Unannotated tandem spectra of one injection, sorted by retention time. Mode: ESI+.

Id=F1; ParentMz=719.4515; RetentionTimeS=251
n | m/e | RelativeIntensity %
1 | 341.199 | 25
2 | 342.202 | 15
3 | 343.211 | 11
4 | 345.229 | 7
5 | 355.177 | 12
6 | 357.161 | 10
7 | 357.194 | 19
8 | 359.209 | 9
9 | 371.211 | 100
10 | 372.214 | 24
11 | 373.190 | 12
12 | 385.189 | 7
13 | 387.204 | 13
14 | 389.184 | 23
15 | 399.205 | 4
16 | 401.223 | 7

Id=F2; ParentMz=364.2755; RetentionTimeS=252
n | m/e | RelativeIntensity %
1 | 95.052 | 44
2 | 105.038 | 57
3 | 107.054 | 57
4 | 109.033 | 41
5 | 119.057 | 52
6 | 121.071 | 61
7 | 131.057 | 48
8 | 133.073 | 75
9 | 135.053 | 49
10 | 137.032 | 57
11 | 139.048 | 44
12 | 143.058 | 43
13 | 145.076 | 54
14 | 147.054 | 57
15 | 149.070 | 49
16 | 151.049 | 48
17 | 151.086 | 100
18 | 157.077 | 46
19 | 161.072 | 85
20 | 163.087 | 43
21 | 167.048 | 46
22 | 177.068 | 79

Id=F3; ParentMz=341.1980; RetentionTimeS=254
n | m/e | RelativeIntensity %
1 | 81.035 | 9
2 | 105.038 | 25
3 | 107.053 | 16
4 | 133.073 | 15
5 | 143.059 | 15
6 | 147.052 | 11
7 | 147.089 | 10
8 | 149.070 | 20
9 | 157.077 | 14
10 | 159.091 | 14
11 | 161.075 | 9
12 | 161.109 | 10
13 | 163.088 | 9
14 | 169.079 | 12
15 | 171.093 | 9
16 | 173.072 | 11
17 | 173.109 | 15
18 | 177.067 | 11
19 | 185.068 | 13
20 | 197.109 | 11
21 | 339.182 | 29
22 | 341.197 | 100

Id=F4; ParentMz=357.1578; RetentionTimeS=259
n | m/e | RelativeIntensity %
1 | 81.032 | 5
2 | 105.037 | 8
3 | 107.055 | 7
4 | 111.050 | 5
5 | 119.056 | 8
6 | 131.058 | 4
7 | 133.072 | 8
8 | 135.054 | 5
9 | 145.074 | 10
10 | 147.053 | 4
11 | 157.076 | 5
12 | 161.070 | 7
13 | 161.108 | 4
14 | 165.065 | 4
15 | 169.077 | 9
16 | 173.073 | 4
17 | 187.089 | 4
18 | 256.091 | 6
19 | 309.132 | 5
20 | 325.163 | 8
21 | 355.178 | 76
22 | 357.158 | 100

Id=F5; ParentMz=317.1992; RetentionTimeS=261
n | m/e | RelativeIntensity %
1 | 93.036 | 61
2 | 105.038 | 100
3 | 107.054 | 93
4 | 109.034 | 56
5 | 119.055 | 88
6 | 121.072 | 58
7 | 131.057 | 94
8 | 133.073 | 86
9 | 135.053 | 80
10 | 143.059 | 89
11 | 145.076 | 90
12 | 147.055 | 66
13 | 147.091 | 69
14 | 149.071 | 72
15 | 157.075 | 96
16 | 159.093 | 70
17 | 161.071 | 87
18 | 163.051 | 81
19 | 171.093 | 79
20 | 175.089 | 73
21 | 177.068 | 56
22 | 183.094 | 52

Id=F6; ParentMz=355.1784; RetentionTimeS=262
n | m/e | RelativeIntensity %
1 | 91.019 | 4
2 | 105.036 | 9
3 | 107.053 | 5
4 | 119.056 | 6
5 | 129.040 | 4
6 | 133.072 | 6
7 | 143.058 | 6
8 | 145.077 | 5
9 | 149.032 | 4
10 | 163.052 | 6
11 | 171.090 | 5
12 | 175.050 | 5
13 | 177.066 | 7
14 | 183.093 | 5
15 | 257.095 | 7
16 | 257.137 | 11
17 | 315.152 | 4
18 | 325.167 | 9
19 | 339.187 | 6
20 | 340.186 | 6
21 | 353.163 | 6
22 | 355.178 | 100

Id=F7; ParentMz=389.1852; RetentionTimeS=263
n | m/e | RelativeIntensity %
1 | 91.019 | 5
2 | 105.039 | 6
3 | 109.071 | 6
4 | 117.039 | 7
5 | 124.991 | 8
6 | 145.076 | 9
7 | 157.073 | 5
8 | 163.088 | 10
9 | 173.109 | 7
10 | 199.092 | 6
11 | 199.127 | 10
12 | 263.149 | 6
13 | 329.162 | 5
14 | 345.190 | 8
15 | 355.177 | 84
16 | 356.176 | 6
17 | 357.165 | 7
18 | 361.191 | 6
19 | 370.223 | 6
20 | 371.178 | 10
21 | 387.204 | 38
22 | 389.187 | 100

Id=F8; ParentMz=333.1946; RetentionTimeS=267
n | m/e | RelativeIntensity %
1 | 93.036 | 57
2 | 105.038 | 73
3 | 107.054 | 67
4 | 109.034 | 50
5 | 119.056 | 71
6 | 131.057 | 77
7 | 133.073 | 73
8 | 135.053 | 65
9 | 135.089 | 45
10 | 143.058 | 48
11 | 145.074 | 89
12 | 147.054 | 74
13 | 147.090 | 69
14 | 149.069 | 100
15 | 157.077 | 93
16 | 159.091 | 66
17 | 161.070 | 67
18 | 169.077 | 55
19 | 173.073 | 57
20 | 175.088 | 76
21 | 183.094 | 46
22 | 213.108 | 45

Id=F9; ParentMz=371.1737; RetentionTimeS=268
n | m/e | RelativeIntensity %
1 | 91.020 | 22
2 | 95.016 | 21
3 | 105.038 | 24
4 | 119.054 | 24
5 | 131.055 | 16
6 | 133.072 | 24
7 | 135.091 | 16
8 | 145.074 | 30
9 | 159.093 | 27
10 | 163.050 | 19
11 | 163.089 | 15
12 | 185.074 | 14
13 | 186.044 | 35
14 | 187.053 | 20
15 | 199.052 | 69
16 | 213.068 | 25
17 | 283.116 | 39
18 | 327.135 | 14
19 | 339.148 | 22
20 | 369.162 | 18
21 | 369.197 | 100
22 | 371.176 | 75

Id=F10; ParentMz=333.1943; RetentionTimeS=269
n | m/e | RelativeIntensity %
1 | 91.021 | 47
2 | 93.034 | 48
3 | 105.037 | 77
4 | 107.054 | 50
5 | 119.056 | 79
6 | 123.051 | 45
7 | 131.057 | 84
8 | 133.073 | 88
9 | 135.052 | 61
10 | 143.059 | 68
11 | 145.075 | 97
12 | 147.053 | 62
13 | 149.069 | 100
14 | 157.075 | 76
15 | 159.056 | 62
16 | 159.092 | 86
17 | 161.072 | 92
18 | 165.066 | 48
19 | 171.095 | 60
20 | 175.088 | 77
21 | 177.067 | 61
22 | 183.093 | 44

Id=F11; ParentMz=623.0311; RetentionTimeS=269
n | m/e | RelativeIntensity %
1 | 287.935 | 4
2 | 289.930 | 5
3 | 331.943 | 10
4 | 351.949 | 6
5 | 353.946 | 4
6 | 373.957 | 4
7 | 393.963 | 15
8 | 395.956 | 4
9 | 413.972 | 8
10 | 415.966 | 8
11 | 455.981 | 13
12 | 457.978 | 4
13 | 475.989 | 19
14 | 477.984 | 29
15 | 540.003 | 83
16 | 541.005 | 9
17 | 558.016 | 22
18 | 623.032 | 100

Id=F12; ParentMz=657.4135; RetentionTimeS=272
n | m/e | RelativeIntensity %
1 | 338.189 | 4
2 | 339.183 | 11
3 | 341.199 | 100
4 | 342.202 | 30

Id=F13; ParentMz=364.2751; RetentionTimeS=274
n | m/e | RelativeIntensity %
1 | 93.036 | 7
2 | 95.016 | 21
3 | 95.052 | 7
4 | 105.038 | 11
5 | 107.054 | 11
6 | 109.034 | 100
7 | 119.056 | 12
8 | 121.072 | 7
9 | 131.056 | 10
10 | 133.073 | 13
11 | 135.053 | 9
12 | 145.075 | 17
13 | 147.090 | 12
14 | 149.071 | 12
15 | 157.077 | 9
16 | 159.093 | 25
17 | 161.072 | 10
18 | 161.107 | 6
19 | 163.087 | 12
20 | 173.110 | 6
21 | 175.089 | 17
22 | 177.105 | 12

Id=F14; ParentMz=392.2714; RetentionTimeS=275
n | m/e | RelativeIntensity %
1 | 107.053 | 19
2 | 119.055 | 19
3 | 121.072 | 14
4 | 131.055 | 15
5 | 133.073 | 16
6 | 135.054 | 16
7 | 145.075 | 19
8 | 147.091 | 14
9 | 157.075 | 17
10 | 163.051 | 100
11 | 171.094 | 33
12 | 173.074 | 14
13 | 175.052 | 16
14 | 177.068 | 49
15 | 199.090 | 15
16 | 209.113 | 21
17 | 211.129 | 23
18 | 217.104 | 15
19 | 239.124 | 19
20 | 269.175 | 16
21 | 279.157 | 13
22 | 297.173 | 26

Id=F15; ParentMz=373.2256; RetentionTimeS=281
n | m/e | RelativeIntensity %
1 | 79.018 | 1
2 | 91.022 | 1
3 | 105.039 | 2
4 | 117.041 | 1
5 | 119.057 | 2
6 | 133.073 | 2
7 | 135.053 | 1
8 | 145.077 | 1
9 | 147.089 | 1
10 | 159.053 | 1
11 | 161.070 | 1
12 | 171.094 | 2
13 | 173.074 | 1
14 | 181.077 | 1
15 | 183.095 | 1
16 | 187.088 | 1
17 | 211.130 | 1
18 | 225.108 | 1
19 | 247.074 | 1
20 | 371.174 | 2
21 | 371.211 | 2
22 | 373.225 | 100

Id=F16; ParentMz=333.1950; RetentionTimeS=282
n | m/e | RelativeIntensity %
1 | 93.036 | 8
2 | 105.038 | 9
3 | 109.070 | 8
4 | 119.056 | 10
5 | 131.057 | 9
6 | 135.053 | 11
7 | 137.068 | 12
8 | 143.059 | 10
9 | 145.075 | 13
10 | 149.070 | 24
11 | 159.093 | 9
12 | 165.067 | 100
13 | 166.070 | 9
14 | 171.095 | 8
15 | 173.072 | 8
16 | 175.088 | 10
17 | 177.068 | 16
18 | 189.068 | 13
19 | 191.084 | 8
20 | 203.086 | 37
21 | 205.102 | 11
22 | 283.155 | 8

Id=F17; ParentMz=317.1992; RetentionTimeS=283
n | m/e | RelativeIntensity %
1 | 93.036 | 54
2 | 95.016 | 61
3 | 105.038 | 100
4 | 107.054 | 85
5 | 109.033 | 71
6 | 119.055 | 96
7 | 121.072 | 54
8 | 131.057 | 70
9 | 133.073 | 85
10 | 143.059 | 58
11 | 145.075 | 100
12 | 147.055 | 71
13 | 147.090 | 55
14 | 149.070 | 56
15 | 157.076 | 65
16 | 159.092 | 87
17 | 161.071 | 75
18 | 171.094 | 66
19 | 173.109 | 51
20 | 175.088 | 72
21 | 177.069 | 63
22 | 299.187 | 50

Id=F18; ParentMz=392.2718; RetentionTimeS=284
n | m/e | RelativeIntensity %
1 | 107.054 | 22
2 | 109.034 | 11
3 | 119.055 | 16
4 | 131.056 | 12
5 | 133.074 | 19
6 | 135.053 | 12
7 | 145.075 | 17
8 | 147.093 | 11
9 | 156.069 | 11
10 | 157.075 | 18
11 | 159.092 | 13
12 | 163.051 | 100
13 | 171.096 | 15
14 | 173.074 | 13
15 | 177.069 | 23
16 | 189.069 | 13
17 | 195.094 | 11
18 | 199.091 | 14
19 | 215.088 | 11
20 | 227.124 | 15
21 | 239.125 | 16
22 | 297.171 | 21

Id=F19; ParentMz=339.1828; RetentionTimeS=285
n | m/e | RelativeIntensity %
1 | 93.036 | 16
2 | 95.051 | 13
3 | 105.038 | 20
4 | 107.054 | 20
5 | 109.034 | 13
6 | 111.052 | 12
7 | 119.055 | 18
8 | 121.072 | 16
9 | 131.057 | 19
10 | 133.075 | 11
11 | 134.079 | 12
12 | 147.090 | 12
13 | 150.106 | 11
14 | 157.076 | 15
15 | 161.071 | 15
16 | 171.093 | 14
17 | 173.073 | 11
18 | 173.109 | 15
19 | 185.109 | 12
20 | 197.112 | 15
21 | 337.225 | 18
22 | 339.182 | 100

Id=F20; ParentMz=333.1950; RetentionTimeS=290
n | m/e | RelativeIntensity %
1 | 95.015 | 99
2 | 105.038 | 47
3 | 107.054 | 66
4 | 109.033 | 49
5 | 119.055 | 67
6 | 121.073 | 44
7 | 131.058 | 61
8 | 133.074 | 76
9 | 135.053 | 81
10 | 143.058 | 52
11 | 145.075 | 57
12 | 147.054 | 66
13 | 147.090 | 51
14 | 149.070 | 91
15 | 157.075 | 57
16 | 159.055 | 43
17 | 159.092 | 100
18 | 161.072 | 92
19 | 165.067 | 43
20 | 173.072 | 43
21 | 175.089 | 78
22 | 183.093 | 40

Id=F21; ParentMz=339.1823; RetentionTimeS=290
n | m/e | RelativeIntensity %
1 | 81.033 | 13
2 | 91.020 | 24
3 | 105.038 | 28
4 | 119.056 | 27
5 | 121.036 | 18
6 | 121.071 | 20
7 | 133.037 | 20
8 | 133.074 | 15
9 | 135.054 | 32
10 | 135.089 | 29
11 | 143.058 | 16
12 | 145.073 | 18
13 | 147.053 | 14
14 | 147.091 | 21
15 | 149.072 | 20
16 | 157.075 | 32
17 | 159.093 | 13
18 | 171.093 | 22
19 | 175.090 | 24
20 | 185.079 | 13
21 | 281.177 | 17
22 | 339.183 | 100

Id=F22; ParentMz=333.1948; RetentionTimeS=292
n | m/e | RelativeIntensity %
1 | 105.038 | 82
2 | 107.053 | 76
3 | 109.033 | 64
4 | 119.056 | 98
5 | 131.057 | 94
6 | 133.073 | 73
7 | 135.053 | 86
8 | 145.074 | 93
9 | 147.054 | 88
10 | 147.089 | 49
11 | 149.070 | 100
12 | 157.075 | 68
13 | 159.056 | 63
14 | 159.093 | 52
15 | 161.071 | 67
16 | 163.086 | 56
17 | 171.093 | 55
18 | 173.072 | 75
19 | 175.088 | 66
20 | 185.111 | 53
21 | 187.090 | 49
22 | 199.091 | 54

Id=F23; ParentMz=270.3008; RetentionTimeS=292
n | m/e | RelativeIntensity %
1 | 102.096 | 4
2 | 184.184 | 3
3 | 186.200 | 29
4 | 187.201 | 3
5 | 270.301 | 100

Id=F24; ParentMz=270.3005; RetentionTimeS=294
n | m/e | RelativeIntensity %
1 | 102.095 | 3
2 | 184.183 | 3
3 | 186.199 | 30
4 | 187.203 | 3
5 | 270.300 | 100

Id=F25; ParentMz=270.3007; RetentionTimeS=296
n | m/e | RelativeIntensity %
1 | 102.096 | 2
2 | 119.056 | 1
3 | 131.056 | 2
4 | 133.073 | 2
5 | 145.075 | 2
6 | 157.076 | 1
7 | 159.093 | 2
8 | 173.108 | 3
9 | 184.183 | 3
10 | 185.112 | 1
11 | 186.200 | 31
12 | 187.204 | 3
13 | 270.301 | 100

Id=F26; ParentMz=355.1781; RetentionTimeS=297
n | m/e | RelativeIntensity %
1 | 107.056 | 11
2 | 109.033 | 11
3 | 109.069 | 7
4 | 119.058 | 13
5 | 128.034 | 7
6 | 131.059 | 13
7 | 135.089 | 10
8 | 143.058 | 12
9 | 147.054 | 7
10 | 149.071 | 11
11 | 149.107 | 7
12 | 159.056 | 6
13 | 159.091 | 7
14 | 163.087 | 9
15 | 171.091 | 11
16 | 173.071 | 11
17 | 197.110 | 7
18 | 325.170 | 7
19 | 337.162 | 11
20 | 353.166 | 10
21 | 353.193 | 10
22 | 355.179 | 100

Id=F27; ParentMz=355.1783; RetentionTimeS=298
n | m/e | RelativeIntensity %
1 | 90.942 | 2
2 | 93.037 | 3
3 | 105.040 | 5
4 | 107.055 | 3
5 | 109.069 | 4
6 | 119.052 | 4
7 | 129.043 | 3
8 | 131.057 | 4
9 | 133.035 | 2
10 | 133.074 | 2
11 | 135.055 | 3
12 | 143.060 | 3
13 | 145.074 | 3
14 | 147.051 | 2
15 | 149.070 | 3
16 | 157.076 | 5
17 | 159.091 | 3
18 | 162.077 | 2
19 | 173.073 | 2
20 | 223.127 | 2
21 | 339.187 | 2
22 | 355.177 | 100

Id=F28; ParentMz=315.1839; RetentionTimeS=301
n | m/e | RelativeIntensity %
1 | 91.021 | 50
2 | 93.036 | 50
3 | 105.038 | 86
4 | 107.053 | 59
5 | 119.055 | 90
6 | 121.072 | 60
7 | 131.057 | 73
8 | 133.073 | 78
9 | 135.052 | 80
10 | 143.059 | 64
11 | 145.074 | 61
12 | 147.054 | 57
13 | 149.071 | 56
14 | 157.076 | 79
15 | 159.056 | 57
16 | 161.071 | 77
17 | 163.051 | 100
18 | 171.093 | 55
19 | 173.073 | 50
20 | 175.088 | 51
21 | 177.069 | 70
22 | 183.094 | 50

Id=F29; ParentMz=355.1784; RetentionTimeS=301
n | m/e | RelativeIntensity %
1 | 91.017 | 4
2 | 93.035 | 5
3 | 105.038 | 5
4 | 107.052 | 4
5 | 119.053 | 5
6 | 133.072 | 9
7 | 135.051 | 5
8 | 145.075 | 8
9 | 147.092 | 5
10 | 149.071 | 4
11 | 151.091 | 4
12 | 157.075 | 9
13 | 161.071 | 7
14 | 163.052 | 5
15 | 171.094 | 5
16 | 173.073 | 7
17 | 178.957 | 4
18 | 180.074 | 5
19 | 199.091 | 6
20 | 220.912 | 4
21 | 353.154 | 7
22 | 355.178 | 100

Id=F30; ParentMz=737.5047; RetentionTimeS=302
n | m/e | RelativeIntensity %
1 | 355.177 | 1
2 | 427.299 | 1
3 | 737.505 | 100

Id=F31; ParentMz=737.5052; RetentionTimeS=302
n | m/e | RelativeIntensity %
1 | 387.205 | 1
2 | 427.298 | 1
3 | 737.505 | 100

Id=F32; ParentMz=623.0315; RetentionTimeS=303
n | m/e | RelativeIntensity %
1 | 289.929 | 4
2 | 331.942 | 8
3 | 351.948 | 5
4 | 393.962 | 16
5 | 413.971 | 12
6 | 415.964 | 11
7 | 455.981 | 11
8 | 457.978 | 6
9 | 475.990 | 17
10 | 477.985 | 27
11 | 478.984 | 4
12 | 540.003 | 87
13 | 541.007 | 9
14 | 558.014 | 32
15 | 559.019 | 5
16 | 623.032 | 100

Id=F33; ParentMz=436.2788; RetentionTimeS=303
n | m/e | RelativeIntensity %
1 | 105.039 | 100
2 | 133.074 | 9
3 | 141.062 | 9
4 | 145.074 | 12
5 | 147.090 | 10
6 | 150.065 | 7
7 | 157.077 | 7
8 | 173.072 | 9
9 | 212.088 | 11
10 | 214.104 | 63
11 | 215.107 | 11
12 | 226.107 | 8
13 | 228.120 | 42
14 | 242.139 | 13
15 | 266.138 | 11
16 | 267.147 | 8
17 | 280.155 | 12
18 | 294.171 | 10
19 | 368.217 | 10
20 | 418.267 | 21
21 | 419.270 | 7
22 | 436.278 | 48

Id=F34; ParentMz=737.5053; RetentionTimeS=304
n | m/e | RelativeIntensity %
1 | 371.173 | 1
2 | 387.205 | 1
3 | 737.505 | 100

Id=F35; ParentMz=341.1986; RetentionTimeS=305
n | m/e | RelativeIntensity %
1 | 81.034 | 8
2 | 95.054 | 9
3 | 105.039 | 8
4 | 109.032 | 9
5 | 119.055 | 11
6 | 121.070 | 14
7 | 131.056 | 14
8 | 133.073 | 9
9 | 143.058 | 8
10 | 145.075 | 9
11 | 147.091 | 12
12 | 149.072 | 16
13 | 159.056 | 17
14 | 169.076 | 10
15 | 175.090 | 10
16 | 180.075 | 7
17 | 187.125 | 9
18 | 196.108 | 7
19 | 225.142 | 7
20 | 325.200 | 8
21 | 339.182 | 71
22 | 341.198 | 100

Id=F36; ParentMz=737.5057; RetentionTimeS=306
n | m/e | RelativeIntensity %
1 | 357.159 | 1
2 | 371.176 | 1
3 | 735.406 | 1
4 | 737.505 | 100

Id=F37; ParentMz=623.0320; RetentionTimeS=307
n | m/e | RelativeIntensity %
1 | 331.942 | 8
2 | 351.951 | 7
3 | 353.944 | 4
4 | 373.957 | 5
5 | 393.963 | 17
6 | 413.971 | 10
7 | 415.966 | 13
8 | 455.983 | 11
9 | 457.978 | 4
10 | 475.990 | 16
11 | 477.984 | 28
12 | 540.003 | 76
13 | 541.008 | 9
14 | 558.014 | 24
15 | 623.031 | 100

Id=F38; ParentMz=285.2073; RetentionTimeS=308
n | m/e | RelativeIntensity %
1 | 93.036 | 53
2 | 95.052 | 50
3 | 105.037 | 93
4 | 107.054 | 71
5 | 119.055 | 74
6 | 121.072 | 84
7 | 131.058 | 67
8 | 133.074 | 79
9 | 143.058 | 50
10 | 145.075 | 92
11 | 147.091 | 45
12 | 149.071 | 51
13 | 157.077 | 59
14 | 159.092 | 91
15 | 161.108 | 66
16 | 169.077 | 47
17 | 171.093 | 73
18 | 173.109 | 60
19 | 175.090 | 74
20 | 199.128 | 42
21 | 211.129 | 46
22 | 283.191 | 100

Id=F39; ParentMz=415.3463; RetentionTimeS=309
n | m/e | RelativeIntensity %
1 | 70.027 | 19
2 | 115.056 | 100
3 | 116.040 | 38
4 | 133.069 | 9
5 | 141.039 | 6
6 | 158.056 | 6
7 | 361.312 | 6
8 | 379.324 | 10
9 | 380.309 | 10
10 | 397.336 | 7
11 | 398.321 | 9
12 | 415.346 | 6

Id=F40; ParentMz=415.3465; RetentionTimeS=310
n | m/e | RelativeIntensity %
1 | 70.027 | 20
2 | 97.042 | 5
3 | 113.041 | 6
4 | 115.056 | 100
5 | 116.040 | 37
6 | 133.069 | 8
7 | 141.039 | 5
8 | 158.056 | 4
9 | 361.311 | 6
10 | 379.323 | 8
11 | 380.309 | 9
12 | 397.334 | 6
13 | 398.322 | 8
14 | 415.345 | 5

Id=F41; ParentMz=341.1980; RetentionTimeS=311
n | m/e | RelativeIntensity %
1 | 105.040 | 4
2 | 119.054 | 4
3 | 123.084 | 4
4 | 133.072 | 3
5 | 145.073 | 7
6 | 147.094 | 4
7 | 149.070 | 3
8 | 149.107 | 4
9 | 159.089 | 4
10 | 161.071 | 7
11 | 161.105 | 3
12 | 171.095 | 4
13 | 173.071 | 5
14 | 175.125 | 4
15 | 181.080 | 4
16 | 187.123 | 5
17 | 211.128 | 4
18 | 300.220 | 4
19 | 323.182 | 4
20 | 324.194 | 3
21 | 339.184 | 4
22 | 341.197 | 100

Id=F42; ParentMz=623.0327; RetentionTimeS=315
n | m/e | RelativeIntensity %
1 | 289.930 | 4
2 | 290.914 | 4
3 | 291.926 | 4
4 | 329.947 | 4
5 | 331.941 | 11
6 | 351.948 | 7
7 | 353.946 | 5
8 | 393.964 | 17
9 | 395.960 | 4
10 | 413.970 | 12
11 | 415.965 | 14
12 | 455.981 | 19
13 | 457.979 | 6
14 | 475.989 | 19
15 | 477.984 | 34
16 | 478.981 | 5
17 | 540.003 | 87
18 | 541.008 | 11
19 | 558.015 | 25
20 | 559.019 | 4
21 | 623.032 | 100

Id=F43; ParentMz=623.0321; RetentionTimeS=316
n | m/e | RelativeIntensity %
1 | 289.929 | 4
2 | 331.941 | 9
3 | 351.951 | 5
4 | 353.943 | 4
5 | 393.963 | 16
6 | 395.961 | 4
7 | 413.971 | 11
8 | 415.964 | 8
9 | 455.982 | 14
10 | 475.989 | 16
11 | 477.984 | 29
12 | 478.983 | 4
13 | 540.003 | 87
14 | 541.003 | 8
15 | 558.016 | 32
16 | 623.033 | 100

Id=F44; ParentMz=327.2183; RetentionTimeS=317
n | m/e | RelativeIntensity %
1 | 91.020 | 6
2 | 95.051 | 4
3 | 105.037 | 6
4 | 107.052 | 7
5 | 119.055 | 7
6 | 121.070 | 4
7 | 129.043 | 4
8 | 131.057 | 6
9 | 145.073 | 6
10 | 146.079 | 5
11 | 147.091 | 9
12 | 149.069 | 4
13 | 149.104 | 4
14 | 157.075 | 9
15 | 159.089 | 9
16 | 169.077 | 4
17 | 173.108 | 5
18 | 213.145 | 4
19 | 309.205 | 18
20 | 310.209 | 4
21 | 325.170 | 5
22 | 327.218 | 100

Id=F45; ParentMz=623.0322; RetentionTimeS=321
n | m/e | RelativeIntensity %
1 | 331.943 | 9
2 | 351.949 | 8
3 | 393.962 | 20
4 | 413.969 | 10
5 | 415.967 | 11
6 | 455.981 | 18
7 | 457.976 | 5
8 | 475.987 | 17
9 | 477.985 | 32
10 | 540.004 | 81
11 | 541.005 | 9
12 | 558.016 | 26
13 | 623.032 | 100

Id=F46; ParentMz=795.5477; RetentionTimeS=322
n | m/e | RelativeIntensity %
1 | 489.283 | 1
2 | 795.547 | 100

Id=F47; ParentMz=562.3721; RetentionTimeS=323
n | m/e | RelativeIntensity %
1 | 104.075 | 61
2 | 105.078 | 5
3 | 132.074 | 20
4 | 562.372 | 100

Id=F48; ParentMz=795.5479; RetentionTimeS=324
n | m/e | RelativeIntensity %
1 | 795.548 | 100

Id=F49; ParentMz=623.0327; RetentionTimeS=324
n | m/e | RelativeIntensity %
1 | 289.928 | 6
2 | 331.942 | 10
3 | 351.948 | 7
4 | 393.962 | 16
5 | 395.955 | 4
6 | 413.969 | 10
7 | 415.967 | 11
8 | 455.984 | 18
9 | 457.978 | 5
10 | 475.989 | 18
11 | 477.986 | 30
12 | 478.983 | 4
13 | 540.004 | 80
14 | 541.005 | 10
15 | 558.015 | 28
16 | 621.416 | 8
17 | 623.032 | 100

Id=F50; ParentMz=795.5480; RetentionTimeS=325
n | m/e | RelativeIntensity %
1 | 795.549 | 100

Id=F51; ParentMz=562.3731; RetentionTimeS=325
n | m/e | RelativeIntensity %
1 | 104.075 | 68
2 | 105.079 | 4
3 | 132.074 | 23
4 | 562.372 | 100

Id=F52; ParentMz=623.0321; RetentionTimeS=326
n | m/e | RelativeIntensity %
1 | 269.920 | 4
2 | 289.929 | 4
3 | 290.914 | 4
4 | 329.947 | 4
5 | 331.943 | 10
6 | 351.950 | 7
7 | 393.962 | 20
8 | 395.957 | 4
9 | 413.970 | 12
10 | 415.965 | 11
11 | 455.984 | 16
12 | 457.980 | 6
13 | 475.989 | 17
14 | 477.987 | 34
15 | 478.983 | 5
16 | 540.004 | 91
17 | 541.007 | 10
18 | 558.015 | 26
19 | 559.017 | 6
20 | 621.418 | 19
21 | 623.032 | 100

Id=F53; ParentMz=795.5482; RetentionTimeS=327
n | m/e | RelativeIntensity %
1 | 488.270 | 1
2 | 795.547 | 100

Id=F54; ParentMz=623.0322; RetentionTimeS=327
n | m/e | RelativeIntensity %
1 | 289.930 | 6
2 | 290.913 | 4
3 | 291.925 | 4
4 | 331.943 | 10
5 | 351.948 | 7
6 | 393.962 | 17
7 | 395.962 | 4
8 | 413.968 | 11
9 | 415.965 | 11
10 | 455.983 | 15
11 | 457.979 | 5
12 | 475.989 | 18
13 | 477.983 | 32
14 | 478.981 | 4
15 | 540.003 | 80
16 | 541.007 | 10
17 | 558.015 | 25
18 | 621.419 | 4
19 | 623.031 | 100

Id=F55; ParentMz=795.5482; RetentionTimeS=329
n | m/e | RelativeIntensity %
1 | 381.193 | 1
2 | 795.548 | 100

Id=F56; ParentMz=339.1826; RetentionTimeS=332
n | m/e | RelativeIntensity %
1 | 95.053 | 10
2 | 105.039 | 6
3 | 119.055 | 7
4 | 121.073 | 8
5 | 123.052 | 7
6 | 143.057 | 5
7 | 145.075 | 5
8 | 157.078 | 9
9 | 159.093 | 6
10 | 167.060 | 5
11 | 171.096 | 9
12 | 173.107 | 6
13 | 175.091 | 5
14 | 183.092 | 7
15 | 187.126 | 6
16 | 189.082 | 6
17 | 189.141 | 6
18 | 191.121 | 5
19 | 217.139 | 5
20 | 331.184 | 4
21 | 337.163 | 9
22 | 339.183 | 100

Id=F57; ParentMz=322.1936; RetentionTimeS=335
n | m/e | RelativeIntensity %
1 | 119.055 | 4
2 | 145.075 | 5
3 | 154.039 | 4
4 | 161.048 | 4
5 | 171.070 | 26
6 | 180.076 | 68
7 | 189.082 | 100
8 | 198.088 | 6
9 | 322.194 | 20

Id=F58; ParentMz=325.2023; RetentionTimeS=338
n | m/e | RelativeIntensity %
1 | 91.022 | 6
2 | 105.036 | 5
3 | 117.041 | 9
4 | 119.055 | 7
5 | 129.039 | 6
6 | 130.048 | 6
7 | 131.057 | 6
8 | 133.075 | 7
9 | 140.995 | 9
10 | 145.075 | 7
11 | 147.089 | 6
12 | 156.068 | 5
13 | 157.079 | 8
14 | 161.050 | 6
15 | 163.047 | 6
16 | 171.069 | 11
17 | 171.092 | 7
18 | 180.076 | 23
19 | 189.082 | 43
20 | 190.084 | 6
21 | 197.028 | 6
22 | 325.202 | 100

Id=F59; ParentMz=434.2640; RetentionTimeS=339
n | m/e | RelativeIntensity %
1 | 69.031 | 5
2 | 105.038 | 13
3 | 109.034 | 8
4 | 130.003 | 12
5 | 133.074 | 10
6 | 161.071 | 12
7 | 163.124 | 6
8 | 166.059 | 17
9 | 181.136 | 9
10 | 222.127 | 5
11 | 234.127 | 25
12 | 235.133 | 7
13 | 302.197 | 9
14 | 331.187 | 6
15 | 341.169 | 10
16 | 359.182 | 17
17 | 370.263 | 54
18 | 371.265 | 17
19 | 431.267 | 13
20 | 432.222 | 15
21 | 432.269 | 6
22 | 434.264 | 100

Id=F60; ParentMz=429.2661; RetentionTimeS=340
n | m/e | RelativeIntensity %
1 | 111.013 | 2
2 | 162.065 | 1
3 | 272.111 | 5
4 | 290.159 | 22
5 | 291.162 | 4
6 | 367.215 | 1
7 | 397.239 | 3
8 | 429.266 | 100

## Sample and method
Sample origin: Sarcophyton trocheliophorum
Instrument: maXis
Preparation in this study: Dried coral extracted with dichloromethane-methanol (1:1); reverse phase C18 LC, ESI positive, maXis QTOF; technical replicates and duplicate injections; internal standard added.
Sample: latitude and longitude as deposited: 7.31 N, 134.52 E; setting: KB Channel; material: soft coral crude extract; extract: dichloromethane-methanol (1:1); method: C18 reverse phase, ESI positive, maXis
Title: Sarcophyton coral samples from Palau
